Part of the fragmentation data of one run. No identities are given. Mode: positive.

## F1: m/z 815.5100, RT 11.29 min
815.5120 100, 813.5008 10, 813.2506 8, 659.6293 7, 573.4805 9, 524.9380 7, 510.3304 10, 468.4241 9, 430.9110 14, 381.9290 7
351.1939 10, 305.8881 7, 288.9221 8, 270.9911 8, 234.2336 8, 226.9536 14, 200.9435 8, 135.0178 9

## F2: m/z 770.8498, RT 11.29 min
768.5366 31, 767.6021 23, 767.5128 32, 750.5226 22, 634.8793 32, 601.0540 24, 598.3984 21, 568.8585 22, 566.9092 24, 485.7988 22
430.9079 29, 340.1006 24, 273.1335 21, 226.9504 100, 184.0854 21, 158.9654 36, 133.0874 24, 129.0918 21

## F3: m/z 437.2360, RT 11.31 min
437.2348 100, 435.2305 9, 434.2479 8, 432.9825 9, 408.3209 7, 388.8540 7, 372.2004 7, 369.0632 7, 333.1607 7, 320.8596 7
312.1521 6, 294.1878 6, 271.1640 6, 218.9283 6, 168.9924 7, 165.0107 6, 158.9613 7, 129.9975 9

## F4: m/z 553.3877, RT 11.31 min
553.3892 45, 551.6302 26, 551.3553 100, 550.6301 30, 550.3377 8, 517.3252 6, 467.5070 7, 448.3102 7, 385.7723 7, 352.8885 7
315.1826 9, 314.1837 7, 311.9271 7, 265.1818 6, 229.2390 7, 207.1333 9, 171.0665 6, 155.0744 6

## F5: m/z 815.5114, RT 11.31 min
815.5112 100, 728.4742 10, 701.9708 7, 631.4025 8, 600.3221 7, 561.3519 7, 509.8672 8, 508.4081 7, 485.5091 7, 438.7314 7
340.9889 6, 293.2023 7, 281.9335 7, 237.1108 7, 221.2011 8, 208.1424 7, 135.0027 12, 98.1270 10

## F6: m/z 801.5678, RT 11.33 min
801.5675 100, 799.6770 10, 799.4772 19, 797.5488 16, 465.2349 10, 441.2933 9, 440.5334 10, 430.9247 11, 423.9136 10, 339.3044 9
265.9583 10, 227.2069 10, 226.9616 19, 162.0541 12, 147.0780 10, 136.1147 11, 135.0054 9, 83.9580 10

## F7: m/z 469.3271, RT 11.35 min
469.3292 100, 467.2706 14, 467.2203 9, 466.4207 8, 456.1080 7, 450.3769 9, 427.3249 7, 386.9965 8, 343.0642 8, 337.1383 7
326.2531 7, 289.2332 8, 266.9636 10, 265.9636 26, 221.9859 8, 200.9530 8, 158.9663 8, 129.9880 7

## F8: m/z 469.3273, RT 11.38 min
469.3291 100, 467.3040 8, 447.8130 6, 442.2724 6, 435.7440 6, 343.1157 6, 337.1474 5, 289.0774 5, 283.0637 6, 265.9923 6
265.9614 33, 229.9926 7, 226.9511 9, 219.1756 6, 200.9607 7, 195.1334 6, 174.9395 6, 158.9639 9

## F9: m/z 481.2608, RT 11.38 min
481.2623 100, 479.4297 7, 478.7590 8, 478.2367 7, 477.1626 7, 471.9095 7, 467.3605 8, 463.4716 7, 443.3191 7, 442.3019 8
441.2935 27, 309.1430 7, 292.1334 7, 245.1340 7, 232.1279 8, 228.2079 8, 179.8926 7, 117.9602 7

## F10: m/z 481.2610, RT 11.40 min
481.2640 100, 479.3044 6, 478.3078 7, 474.8011 4, 474.3075 4, 466.4189 5, 450.8750 5, 442.2956 7, 441.2974 42, 428.7242 6
384.3041 5, 326.2278 5, 283.1795 6, 247.2100 4, 243.1134 5, 189.8636 5, 166.0884 5, 158.9764 4

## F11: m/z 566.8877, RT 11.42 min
565.3447 38, 564.3540 22, 562.8805 14, 547.3192 17, 530.3126 16, 485.1848 16, 431.9243 25, 430.9121 31, 364.9180 14, 362.9274 59
341.2573 20, 294.9391 41, 284.3240 15, 271.0821 14, 226.9520 100, 158.9644 14, 143.8434 16, 139.0869 16

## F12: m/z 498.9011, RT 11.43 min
495.5742 10, 469.3114 8, 456.3103 10, 455.3073 13, 431.1753 9, 362.9264 14, 330.9419 10, 319.1406 9, 317.1214 8, 310.1061 9
294.9410 13, 265.9666 8, 265.2499 8, 256.0854 10, 227.9551 12, 226.9507 100, 177.1625 10, 158.9677 10

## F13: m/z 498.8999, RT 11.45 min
496.5136 8, 466.8147 7, 456.3107 17, 455.3060 15, 430.9221 17, 429.2439 7, 406.2410 9, 363.0297 8, 362.9263 29, 333.1608 8
294.9352 16, 257.1978 8, 226.9525 100, 225.9522 9, 182.8914 7, 175.0186 9, 158.9608 24, 110.0563 7

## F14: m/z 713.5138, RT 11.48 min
713.5162 100, 711.4357 39, 710.7272 9, 706.4689 10, 695.2231 11, 603.9639 10, 584.3852 9, 541.3471 13, 446.9081 9, 443.3148 11
439.8737 9, 431.2451 9, 279.1975 9, 277.2225 8, 243.1599 11, 226.9610 10, 173.1127 10, 129.9883 9

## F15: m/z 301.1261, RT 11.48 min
301.1243 100, 285.1741 5, 273.0181 5, 267.1585 5, 230.1646 6, 204.1401 6, 183.1011 7, 170.1308 6, 130.0405 5, 115.9654 6

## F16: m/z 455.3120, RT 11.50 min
455.3128 100, 453.3316 9, 453.2475 11, 453.2052 16, 428.2260 10, 420.2103 9, 414.1875 9, 413.2640 15, 321.2196 9, 289.0943 13
287.0850 10, 264.1815 9, 230.0711 10, 227.2010 12, 175.0238 10, 167.1054 10, 146.8610 15, 69.9500 11

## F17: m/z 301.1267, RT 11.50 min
301.1263 100, 299.3517 7, 299.2223 9, 299.1864 10, 299.1583 7, 299.1074 6, 299.0364 7, 286.2933 5, 283.1801 6, 184.8933 13
161.0981 6, 107.1287 9, 67.0339 6

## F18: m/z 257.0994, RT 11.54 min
257.1007 100, 255.1788 5, 228.1348 6, 211.1328 6, 197.8585 4, 175.1081 5, 171.1316 4, 148.9712 6, 112.0946 6, 105.0691 4
87.0080 5, 84.8721 5

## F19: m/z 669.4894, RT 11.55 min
669.4907 100, 667.3997 46, 665.8987 12, 637.7028 10, 551.3091 11, 537.9161 10, 465.2427 11, 401.9613 9, 401.9249 11, 369.1742 11
283.2612 17, 265.9622 15, 239.1188 10, 238.8235 9, 227.9566 18, 226.9525 18, 142.0830 9, 134.9993 9

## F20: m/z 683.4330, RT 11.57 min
683.4337 100, 681.4146 9, 679.3983 6, 648.4400 6, 613.3486 17, 609.7288 5, 597.3350 5, 558.2453 5, 495.2644 7, 472.2386 5
439.1970 5, 325.1581 5, 297.2708 5, 265.9620 7, 227.1263 5, 226.9509 7, 200.9463 5, 153.0175 5

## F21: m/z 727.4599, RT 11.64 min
727.4588 100, 725.5900 6, 725.4340 6, 724.5935 6, 724.5111 5, 714.4083 6, 712.4420 5, 686.4425 15, 685.4364 17, 542.6259 6
535.3874 5, 478.0846 5, 389.1836 6, 295.2021 5, 265.9611 8, 253.0599 5, 158.9713 6, 129.9839 5

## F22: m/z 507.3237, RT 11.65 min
507.3272 100, 505.4245 10, 504.8297 9, 472.7528 9, 469.3252 13, 465.1953 9, 459.2749 13, 459.2152 12, 441.3117 13, 437.2541 11
421.2021 8, 372.1888 8, 369.2008 8, 270.9805 8, 258.0984 9, 227.0871 10, 171.0723 8, 129.9884 10

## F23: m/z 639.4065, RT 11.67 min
639.4092 100, 637.5870 6, 637.5294 6, 637.3941 8, 605.8680 8, 605.6819 8, 591.3082 8, 590.0558 7, 422.2564 6, 390.2992 6
363.9325 6, 333.9529 6, 265.9679 7, 254.2483 6, 238.8881 6, 170.0868 6, 162.0507 6, 148.0836 6

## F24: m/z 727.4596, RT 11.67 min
727.4551 100, 725.6674 10, 725.4549 8, 725.4129 8, 687.4388 9, 686.4368 9, 685.4336 25, 672.6983 7, 569.3376 7, 521.8743 7
466.8189 7, 457.8221 7, 251.0068 8, 247.8331 11, 226.9451 11, 209.0505 7, 207.1018 8, 93.0733 7

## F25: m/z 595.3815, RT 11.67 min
595.3801 100, 593.5234 5, 593.4305 11, 593.2852 6, 577.3605 5, 550.1044 5, 543.4745 5, 527.3886 8, 526.2937 8, 525.2881 18
460.3801 6, 358.3553 8, 352.1563 6, 309.9974 5, 299.9249 5, 291.8106 5, 200.9688 7, 158.9663 7

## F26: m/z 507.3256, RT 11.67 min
507.3241 100, 505.7780 7, 505.2928 7, 505.0607 7, 504.3963 6, 504.3561 10, 496.8239 9, 478.9683 7, 469.3286 13, 459.2025 7
437.2371 9, 391.9519 7, 381.1825 9, 316.7210 7, 287.1458 7, 265.9657 8, 260.9482 7, 158.9562 6

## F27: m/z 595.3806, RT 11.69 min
595.3818 100, 593.8298 5, 593.3361 5, 592.5716 5, 557.8171 5, 557.3097 4, 529.3688 5, 525.2916 18, 451.5218 5, 437.2906 4
430.9224 4, 327.2097 6, 317.0929 4, 237.1169 5, 226.9491 7, 204.9968 4, 173.0793 5, 133.0850 4

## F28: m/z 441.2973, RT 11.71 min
441.2959 100, 439.3524 4, 439.2435 7, 438.3094 6, 438.2484 6, 438.1400 4, 428.2136 5, 399.2450 4, 372.1273 4, 368.9369 4
303.1136 4, 301.2735 5, 275.1145 4, 265.9664 5, 226.9581 5, 171.1028 5, 121.1035 4, 104.8529 4

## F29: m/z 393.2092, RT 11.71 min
393.2098 100, 391.3461 4, 391.2670 4, 391.1979 7, 391.1052 4, 379.1920 4, 377.3230 5, 357.4367 5, 335.4051 5, 333.3821 5
260.1612 5, 227.1949 4, 226.9479 15, 224.8528 5, 198.9513 4, 158.9628 4, 136.1088 6, 112.0776 5

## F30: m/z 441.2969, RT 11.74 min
441.2994 100, 439.2455 6, 438.2359 18, 402.2885 7, 373.1599 6, 371.2414 8, 346.7447 7, 331.0686 6, 316.9336 6, 315.1649 7
306.8909 7, 278.0715 8, 273.9396 7, 268.9634 6, 261.1376 7, 254.1246 7, 155.0667 6, 140.1378 6

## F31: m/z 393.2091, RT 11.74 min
393.2103 100, 391.2830 5, 391.1723 6, 323.9715 5, 319.1370 4, 310.1341 5, 265.9503 4, 254.2578 5, 233.1811 5, 216.0703 4
214.2201 5, 195.1197 4, 167.0412 7, 164.0282 4, 149.0245 5, 137.0692 5, 135.0016 5, 117.1319 6

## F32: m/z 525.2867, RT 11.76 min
525.2885 100, 523.3309 7, 522.5983 10, 521.5786 8, 455.3234 7, 423.1686 8, 388.8473 7, 372.1045 8, 341.1837 7, 327.1702 7
310.1096 8, 272.9789 8, 189.0778 7, 186.0395 7, 184.8879 8, 156.1392 8, 117.0889 7, 93.9989 8

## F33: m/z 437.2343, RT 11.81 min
437.2359 100, 435.1959 6, 402.7552 6, 374.9845 5, 369.1777 5, 349.9678 5, 337.2624 4, 303.1101 6, 297.1298 4, 263.1185 6
233.1232 5, 226.9461 5, 221.9671 5, 217.1068 5, 203.1804 6, 174.0853 4, 135.0061 5, 121.0859 6

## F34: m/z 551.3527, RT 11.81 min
551.3566 100, 541.8334 9, 540.2228 9, 481.2661 15, 465.2525 14, 425.2132 11, 416.7343 8, 357.3539 9, 331.9668 9, 304.1225 9
299.3495 10, 289.1484 10, 287.1486 9, 287.1085 9, 270.2808 8, 201.1125 8, 141.0507 8, 139.1103 10

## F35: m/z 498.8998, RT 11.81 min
497.3812 11, 497.3470 18, 497.2713 12, 497.2350 19, 457.3353 9, 455.3166 20, 433.2721 10, 378.4369 11, 363.9512 10, 362.9261 13
333.1124 9, 295.9512 9, 256.9105 10, 226.9507 100, 200.9545 9, 158.9627 17, 135.8999 10, 129.9838 9

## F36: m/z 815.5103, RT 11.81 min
815.5112 100, 813.6230 19, 813.4657 9, 733.0240 9, 690.2430 9, 621.5020 9, 592.3582 10, 566.8948 9, 459.1724 9, 378.3440 9
324.8922 9, 270.9796 10, 268.9665 10, 226.9549 9, 206.9814 8, 173.0839 10, 135.0018 13, 85.8666 10

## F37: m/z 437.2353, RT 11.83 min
437.2357 100, 435.2953 12, 435.2163 15, 406.3233 9, 395.1684 9, 393.3235 8, 372.9681 9, 362.1693 7, 318.2558 7, 315.1579 8
309.1884 9, 270.2471 9, 267.1584 8, 253.1230 9, 231.0891 8, 216.9279 11, 199.0969 8, 122.0951 9

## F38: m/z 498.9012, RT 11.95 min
497.3120 11, 496.2967 19, 496.2472 12, 495.2770 8, 463.2702 12, 455.3081 25, 434.1298 8, 363.9208 8, 362.9306 24, 315.2177 8
294.9408 9, 257.7563 8, 230.9652 8, 226.9524 100, 226.7603 14, 203.1293 8, 158.9640 23, 91.9804 8

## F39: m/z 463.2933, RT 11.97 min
463.2993 100, 460.7934 9, 397.2282 9, 393.2067 16, 383.2285 9, 377.1918 8, 373.7412 9, 337.1566 10, 320.1508 8, 291.2296 9
267.1749 9, 260.9543 8, 228.7903 10, 226.9462 8, 197.7996 9, 166.0910 10, 158.9601 8, 149.0246 9

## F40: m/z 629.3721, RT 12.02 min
629.3722 100, 627.5509 5, 627.4294 5, 627.3713 11, 609.4134 5, 563.8998 3, 545.3216 4, 438.2852 3, 409.7812 3, 375.1577 3
371.2295 3, 362.9246 5, 354.8944 5, 325.0786 4, 314.9915 4, 271.1342 4, 248.2151 3, 226.9491 3

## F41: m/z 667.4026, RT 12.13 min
667.4002 20, 665.4356 7, 664.4442 8, 663.4120 7, 641.3354 4, 630.3752 27, 629.3724 100, 622.3954 4, 604.4191 5, 495.2639 7
380.2158 5, 311.2901 6, 309.1362 4, 283.2605 8, 278.2374 4, 259.9204 4, 158.9637 7, 150.9818 4

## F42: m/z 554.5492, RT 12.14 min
554.5471 100, 552.6361 11, 552.3593 29, 551.6300 32, 551.3530 90, 498.2618 10, 469.1982 18, 429.2685 11, 316.3246 11, 311.2955 44
303.9492 11, 298.3128 13, 270.2793 25, 216.9252 15, 201.0900 10, 197.9788 10, 141.0531 11, 106.0892 11

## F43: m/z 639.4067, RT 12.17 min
639.4073 100, 637.5278 7, 637.3925 6, 607.3860 9, 569.3054 10, 553.2975 6, 437.9937 4, 364.9349 4, 347.1816 4, 347.1335 5
312.2995 5, 287.1522 4, 281.9467 5, 278.3168 5, 243.1288 4, 232.1217 4, 216.9455 4, 126.0644 4

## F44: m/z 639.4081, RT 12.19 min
639.4056 100, 637.4203 4, 637.1776 4, 612.4084 4, 602.4977 4, 504.2305 5, 495.2635 11, 433.0773 4, 383.1386 5, 380.2387 4
375.9984 5, 309.1010 5, 283.2592 4, 257.1050 6, 226.9511 10, 199.1056 4, 137.0039 4, 135.0055 5

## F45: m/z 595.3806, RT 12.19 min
595.3789 100, 593.3172 11, 545.1730 8, 525.2916 20, 514.9245 7, 401.9688 9, 345.3230 8, 315.1646 8, 307.0789 8, 303.1343 7
282.2741 8, 275.1162 7, 255.9323 8, 243.1195 7, 200.1064 8, 186.0855 7, 158.9718 7, 129.9860 7

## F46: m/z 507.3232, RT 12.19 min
507.3248 100, 505.3962 8, 469.8584 7, 439.0645 7, 437.2410 29, 421.2224 11, 417.2480 9, 343.9933 7, 339.9789 8, 304.9777 14
267.9688 9, 254.1402 9, 243.1164 8, 199.9797 7, 195.1333 9, 188.1021 7, 154.0477 10, 67.0323 8

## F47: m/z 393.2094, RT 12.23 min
393.2090 100, 391.1948 4, 390.3974 4, 390.1812 5, 338.0815 4, 327.2061 6, 294.0478 5, 283.3015 6, 281.0022 4, 233.7800 4
217.8991 4, 159.9662 5, 158.9603 4, 150.9838 5, 135.0038 4, 120.9897 4, 119.9698 4

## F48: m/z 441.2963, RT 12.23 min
441.2959 100, 439.5069 9, 439.3420 13, 439.2843 11, 438.3314 9, 438.2421 23, 437.2448 9, 425.7059 8, 399.4917 9, 399.2480 11
354.0631 10, 337.1931 9, 309.0312 9, 275.1105 16, 274.0515 8, 245.1123 11, 184.8906 9, 155.0695 8

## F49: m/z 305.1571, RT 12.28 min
305.1584 100, 303.1862 5, 303.1093 11, 256.2666 4, 245.0560 4, 243.7465 4, 237.1105 3, 236.9911 6, 231.0861 3, 217.2063 3
216.8927 4, 177.1464 4, 174.1692 4, 161.9274 6, 159.8982 4, 142.8784 4

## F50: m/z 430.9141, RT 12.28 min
429.3144 12, 429.2819 17, 429.2405 13, 427.7194 8, 414.9772 8, 312.3110 8, 311.3039 10, 294.9395 7, 227.9555 12, 226.9509 100
209.0417 7, 179.9753 7, 172.1323 11, 158.9649 25, 143.0735 8, 132.0494 8, 91.9784 7, 89.0576 8

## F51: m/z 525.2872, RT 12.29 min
525.2889 100, 523.6036 20, 523.4260 10, 523.2108 10, 522.5952 26, 495.3564 9, 482.6718 9, 471.3820 11, 458.9536 11, 399.7698 11
395.1723 10, 365.2238 9, 209.0043 9, 203.1463 9, 177.0976 10, 169.1175 9, 164.9341 11, 135.0037 9

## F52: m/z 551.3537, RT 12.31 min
551.3529 100, 548.6040 9, 543.3762 6, 533.3536 8, 482.2592 7, 481.2670 14, 467.1802 8, 425.2086 6, 311.2950 7, 298.3146 6
287.1532 6, 283.2666 12, 270.2799 16, 265.9498 6, 197.9141 7, 171.1052 6, 134.9759 6, 129.9837 6

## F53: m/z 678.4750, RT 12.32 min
678.4719 57, 664.4578 39, 663.4561 100, 614.3741 15, 609.3980 14, 608.4020 16, 607.3871 26, 551.3315 29, 496.2650 22, 495.7725 15
495.2660 90, 474.9446 22, 473.2368 15, 439.2000 21, 406.9543 20, 304.9138 14, 200.9628 16, 135.0034 24

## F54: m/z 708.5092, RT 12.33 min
708.5117 73, 705.1339 15, 665.4533 13, 664.4567 45, 663.4532 50, 607.3900 18, 552.3354 44, 551.3279 42, 505.9162 10, 497.2766 13
496.2686 39, 495.2648 100, 440.2039 28, 439.2017 42, 347.9791 12, 329.0187 10, 270.9782 11, 108.0801 11

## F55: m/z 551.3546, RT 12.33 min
551.3545 100, 549.6330 6, 549.5990 6, 549.3373 6, 548.8678 6, 537.5391 6, 481.2639 21, 465.2534 11, 333.2039 6, 311.2979 16
311.2103 6, 298.3004 6, 270.2786 19, 265.1070 6, 243.9454 10, 216.9191 6, 215.0914 6, 64.0350 6

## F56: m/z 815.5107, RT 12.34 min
815.5093 100, 800.7859 9, 685.4679 11, 685.4263 10, 664.4581 11, 546.6744 9, 495.2830 9, 474.9375 12, 350.8578 9, 350.2021 9
315.0021 11, 294.1875 10, 270.9818 12, 226.9532 14, 151.1206 15, 150.1285 19, 148.1079 9, 135.0090 10

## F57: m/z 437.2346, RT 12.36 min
437.2364 100, 435.2624 6, 434.2045 6, 416.2471 5, 323.0515 5, 321.6512 6, 319.2079 6, 318.9094 5, 304.9558 5, 301.9163 6
299.1878 5, 263.7031 6, 232.2522 6, 231.0811 15, 162.0490 5, 150.0293 6, 98.8971 7, 62.0179 6

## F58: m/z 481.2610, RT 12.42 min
481.2621 100, 477.0753 6, 442.2944 8, 441.3611 6, 441.2998 27, 411.6723 6, 316.1649 5, 283.9345 6, 277.9683 6, 272.3181 6
255.1498 6, 253.0628 7, 237.1473 6, 226.1194 6, 187.0638 7, 178.9943 6, 144.0724 6, 129.9883 6

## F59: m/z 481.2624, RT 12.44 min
481.2619 100, 479.2841 4, 479.2443 5, 478.2772 4, 444.3962 4, 442.8331 5, 442.3014 7, 441.2974 17, 417.8112 4, 417.0835 4
411.2285 5, 356.1925 4, 342.9386 4, 325.0679 7, 303.1100 5, 217.1008 4, 179.1275 4, 166.0883 4

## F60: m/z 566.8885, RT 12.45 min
565.3642 40, 481.2566 22, 458.9633 19, 445.1011 17, 430.9135 100, 363.9245 26, 362.9221 84, 362.1276 15, 325.3047 16, 311.2953 37
311.2314 15, 310.3016 15, 295.1985 16, 294.9402 25, 283.2644 22, 226.9511 90, 158.9638 53, 133.0871 20

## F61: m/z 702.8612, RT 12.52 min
698.4208 11, 634.8787 12, 566.8966 23, 500.9380 11, 499.9045 12, 498.8977 37, 432.9154 12, 431.9135 12, 430.9137 67, 394.7094 10
386.3618 10, 362.9264 26, 333.2088 13, 294.9404 13, 265.9562 14, 227.9528 10, 226.9518 100, 158.9653 29

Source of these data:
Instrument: maXis
Study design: Pseudomonas isolates from human cystic fibrosis lungs were cultured and extracted with ethyl acetate or methanol for metabolomics. Controls are solvent or medium blanks. The design compares extraction solvents across isolates.
Run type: blank
Project: Pseudomonas Isolates HumanLung CF
Accession: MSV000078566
